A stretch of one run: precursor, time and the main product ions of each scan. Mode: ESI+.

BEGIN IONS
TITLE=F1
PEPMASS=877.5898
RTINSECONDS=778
877.589 100
311.296 6
312.298 1
END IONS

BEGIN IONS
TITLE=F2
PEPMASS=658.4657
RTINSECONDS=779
658.466 100
656.448 4
656.952 4
311.296 3
283.262 2
END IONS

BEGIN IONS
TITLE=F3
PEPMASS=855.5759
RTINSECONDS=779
855.576 100
311.296 6
312.300 2
853.581 1
END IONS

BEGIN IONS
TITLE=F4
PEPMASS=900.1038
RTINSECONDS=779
900.104 100
311.296 6
312.301 2
898.586 1
END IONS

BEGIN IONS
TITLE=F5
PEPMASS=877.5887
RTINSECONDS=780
877.589 100
311.296 6
312.299 2
END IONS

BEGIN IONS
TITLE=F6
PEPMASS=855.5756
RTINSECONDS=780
855.576 100
311.296 6
312.300 1
END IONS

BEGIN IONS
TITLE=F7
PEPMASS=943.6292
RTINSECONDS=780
943.628 100
311.295 7
856.074 2
312.300 2
855.574 1
856.577 1
878.089 1
877.583 1
899.598 1
878.590 1
END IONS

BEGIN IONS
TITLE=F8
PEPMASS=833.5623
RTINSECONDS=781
833.563 100
311.295 5
312.297 1
832.039 1
184.073 1
831.552 1
END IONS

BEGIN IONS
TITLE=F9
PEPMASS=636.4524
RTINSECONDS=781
636.453 100
634.435 2
634.943 2
283.265 1
END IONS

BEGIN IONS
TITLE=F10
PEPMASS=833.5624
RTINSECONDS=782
833.563 100
311.295 5
312.299 1
184.075 1
831.546 1
832.057 1
END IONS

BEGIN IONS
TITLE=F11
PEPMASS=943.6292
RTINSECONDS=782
943.629 100
311.297 6
856.079 3
855.574 2
856.578 2
312.299 2
878.084 2
900.108 1
877.587 1
899.603 1
END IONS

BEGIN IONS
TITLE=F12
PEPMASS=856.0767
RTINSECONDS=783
856.077 100
311.295 6
312.298 1
END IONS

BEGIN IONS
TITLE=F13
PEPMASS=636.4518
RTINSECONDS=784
636.451 100
634.435 3
283.263 2
634.937 2
633.459 1
634.171 1
311.289 1
312.301 1
633.423 1
634.697 1
END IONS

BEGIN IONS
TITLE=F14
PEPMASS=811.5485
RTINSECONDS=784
811.549 100
311.296 5
808.491 3
808.552 2
808.887 2
809.503 2
808.225 1
809.227 1
312.298 1
809.789 1
END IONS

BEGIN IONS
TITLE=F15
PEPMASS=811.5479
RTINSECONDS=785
811.547 100
311.294 5
808.485 4
809.498 2
808.551 2
184.073 2
808.885 2
808.219 1
809.781 1
312.296 1
END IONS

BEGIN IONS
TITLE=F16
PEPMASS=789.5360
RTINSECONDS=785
789.533 100
645.489 19
786.504 14
164.009 14
646.490 10
743.462 9
649.522 9
787.514 9
623.505 6
744.467 5
END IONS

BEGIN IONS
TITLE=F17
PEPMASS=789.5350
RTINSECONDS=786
789.534 100
645.488 27
649.520 21
786.507 20
164.009 18
646.490 16
743.462 14
787.510 12
623.506 12
184.074 10
END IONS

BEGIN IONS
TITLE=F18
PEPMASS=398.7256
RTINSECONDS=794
337.205 100
367.196 46
338.211 30
163.016 23
319.197 22
331.216 20
184.073 17
355.219 15
124.999 14
133.972 12
END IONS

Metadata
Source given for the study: food metagenome
MS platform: maXis
Extract: ethanol-water
Material: food
Method: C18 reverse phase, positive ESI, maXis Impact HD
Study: GFOP - Food - Plate1-26;28
MassIVE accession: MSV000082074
